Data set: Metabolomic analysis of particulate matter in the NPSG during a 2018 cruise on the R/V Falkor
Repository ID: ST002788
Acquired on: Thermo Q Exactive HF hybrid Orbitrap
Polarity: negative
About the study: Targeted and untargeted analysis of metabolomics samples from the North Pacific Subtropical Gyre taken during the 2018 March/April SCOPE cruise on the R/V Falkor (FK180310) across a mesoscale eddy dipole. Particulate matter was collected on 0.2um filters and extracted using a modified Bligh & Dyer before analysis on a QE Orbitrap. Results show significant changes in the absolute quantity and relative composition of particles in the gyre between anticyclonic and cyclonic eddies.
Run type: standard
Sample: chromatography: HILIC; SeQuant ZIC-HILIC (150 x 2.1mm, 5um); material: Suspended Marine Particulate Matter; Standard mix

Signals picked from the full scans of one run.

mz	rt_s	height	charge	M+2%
129.055	606	1.7e5	-	-
154.947	606	1.2e5	-	-
108.019	606	9.1e4	-	-
160.051	606	7.5e4	-	-
101.023	606	7.5e4	-	-
157.997	607	2.4e5	-	-
61.008	607	1.5e5	-	-
237.124	607	1.1e5	-	-
283.264	607	2.1e5	-	-
212.834	607	1.6e5	-	-
134.960	608	4.3e5	-	-
173.082	608	1.7e5	-	-
214.832	608	1.6e5	-	-
198.956	608	1.5e5	-	-
345.131	608	1.4e5	-	-
233.103	608	1.3e5	-	-
259.119	608	1.3e5	-	-
242.933	608	1.1e5	-	-
350.868	608	1.0e5	-	-
172.976	609	3.2e5	-	-
243.099	609	3.2e5	-	-
216.089	609	6.6e4	-	-
115.039	610	2.6e5	-	-
60.974	611	1.5e5	-	-
311.897	611	1.2e5	-	-
289.130	611	8.9e4	-	-
166.054	612	2.3e5	-	-
263.114	612	1.1e5	-	-
220.179	613	7.0e4	-	-
96.976	614	2.1e5	-	-
174.077	614	1.7e5	-	-
99.044	614	1.2e5	-	-
88.039	616	1.4e5	-	-
198.078	616	1.2e5	-	-
107.037	616	1.2e5	-	-
117.003	616	9.9e4	-	-
91.058	616	1.4e5	-	-
173.977	616	1.2e5	-	-
141.965	616	7.1e4	-	-
172.957	617	1.7e5	-	-
208.949	617	1.6e5	-	-
114.973	617	1.5e5	-	-
300.924	617	1.0e5	-	-
310.898	618	1.2e5	-	-
127.896	619	1.5e5	-	-
148.051	620	5.3e5	-	-
120.056	620	4.5e5	-	-
130.040	620	4.4e5	-	-
105.045	620	4.1e5	-	-
171.067	620	3.7e5	-	-
133.051	620	3.4e5	-	-
157.051	620	3.4e5	-	-
134.035	620	3.4e5	-	-
163.062	620	2.8e5	-	-
186.078	620	2.4e5	-	-
162.066	620	2.1e5	-	-
90.009	620	2.0e5	-	-
121.040	620	1.9e5	-	-
187.061	620	1.7e5	-	-
144.056	620	1.6e5	-	-
93.008	620	1.5e5	-	-
177.077	620	1.5e5	-	-
99.019	620	1.5e5	-	-
146.071	620	1.4e5	-	-
84.008	620	1.3e5	-	-
135.055	620	1.3e5	-	-
119.024	620	1.0e5	-	-
89.023	620	8.2e4	-	-
131.035	621	3.8e5	-	-
118.040	621	3.5e5	-	-
158.963	621	1.6e5	-	-
89.013	621	1.1e5	-	-
202.073	621	7.5e4	-	-
60.975	622	1.3e5	-	-
174.974	622	1.3e5	-	-
213.073	622	1.1e5	-	-
101.023	622	1.1e5	-	-
100.039	622	9.7e4	-	-
255.923	622	9.4e4	-	-
135.944	623	3.8e5	-	-
212.834	623	1.1e5	-	-
231.087	623	1.1e5	-	-
97.065	623	9.5e4	-	-
61.027	624	2.5e5	-	-
219.087	624	1.7e5	-	-
171.138	624	8.0e4	-	-
121.051	625	3.4e5	-	-
155.058	625	2.0e5	-	-
152.970	625	1.4e5	-	-
171.006	626	1.2e5	-	-
207.953	626	1.2e5	-	-
172.062	627	8.1e4	-	-
185.082	628	1.0e5	-	-
115.003	629	4.0e5	-	-
61.004	629	2.3e5	-	-
71.013	630	1.9e5	-	-
203.092	630	9.1e4	-	-
83.993	630	8.9e4	-	-
233.103	631	1.1e5	-	-
107.933	631	9.0e4	-	-
277.130	632	1.2e5	-	-
231.087	632	8.5e4	-	-
128.031	633	4.0e5	-	-
61.027	633	2.8e5	-	-
129.018	633	2.7e5	-	-
126.002	633	1.1e5	-	-
96.056	633	1.1e5	-	-
80.011	633	1.0e5	-	-
140.965	634	5.3e5	-	-
311.897	634	1.5e5	-	-
206.075	634	9.9e4	-	-
89.023	634	9.6e4	-	-
61.010	635	1.1e5	-	-
105.959	635	9.4e4	-	-
114.019	635	8.9e4	-	-
256.947	636	1.4e5	-	-
65.013	637	5.4e5	-	-
110.035	637	2.4e5	-	-
227.334	637	1.8e5	-	-
138.066	637	1.8e5	-	-
143.070	637	1.7e5	-	-
93.008	637	1.4e5	-	-
90.009	637	1.3e5	-	-
230.955	637	1.0e5	-	-
100.039	637	8.4e4	-	-
148.051	638	4.8e5	-	-
150.066	638	3.5e5	-	-
107.024	638	2.8e5	-	-
172.062	638	1.4e5	-	-
310.898	638	1.3e5	-	-
75.008	638	1.3e5	-	-
202.073	638	1.2e5	-	-
134.071	638	1.2e5	-	-
99.019	638	1.2e5	-	-
149.994	638	8.8e4	-	-
162.066	639	1.9e5	-	-
156.942	639	9.5e4	-	-
82.040	640	3.9e5	-	-
111.019	640	1.1e5	-	-
131.035	641	4.6e5	-	-
68.013	641	4.5e5	-	-
124.051	641	3.5e5	-	-
147.067	641	2.1e5	-	-
177.077	641	2.0e5	-	-
149.046	641	1.8e5	-	-
146.071	641	1.5e5	-	-
107.933	641	7.6e4	-	-
214.080	642	8.4e4	-	-
114.972	642	6.9e4	-	-
61.036	643	2.1e5	-	-
60.957	644	2.1e5	-	-
259.119	644	1.2e5	-	-
215.092	645	1.1e5	-	-
105.959	645	8.4e4	-	-
60.974	646	1.6e5	-	-
142.962	646	1.2e5	-	-
158.963	646	8.4e4	-	-
60.967	648	5.8e5	-	-
61.017	648	4.1e5	-	-
116.933	648	3.7e5	-	-
168.015	648	2.6e5	-	-
157.000	649	2.3e5	-	-
185.041	649	1.9e5	-	-
61.005	649	1.7e5	-	-
207.953	649	1.6e5	-	-
213.073	649	1.1e5	-	-
81.045	650	3.5e5	-	-
125.899	650	3.2e5	-	-
128.034	650	1.1e5	-	-
213.149	650	1.0e5	-	-
117.003	650	1.0e5	-	-
341.109	651	5.7e5	-	-
352.146	651	2.0e5	-	-
375.119	651	1.8e5	-	-
134.984	651	1.3e5	-	-
60.870	651	5.5e5	-	-
135.970	651	1.3e5	-	-
255.923	651	1.0e5	-	-
101.023	652	1.2e5	-	-
174.974	652	1.0e5	-	-
206.075	652	6.8e4	-	-
65.013	654	3.9e5	-	-
111.055	654	2.3e5	-	-
92.024	655	4.3e5	-	-
148.051	655	4.0e5	-	-
82.029	655	3.8e5	-	-
280.104	655	1.3e5	-	-
134.960	656	5.7e5	-	-
131.035	656	4.5e5	-	-
171.067	656	4.3e5	-	-
60.957	656	3.3e5	-	-
268.076	656	2.8e5	-	-
289.042	656	2.0e5	-	-
146.071	656	1.7e5	-	-
160.051	656	1.7e5	-	-
137.035	656	1.5e5	-	-
93.008	656	1.4e5	-	-
173.082	656	1.3e5	-	-
190.073	656	1.3e5	-	-
174.067	656	1.1e5	-	-
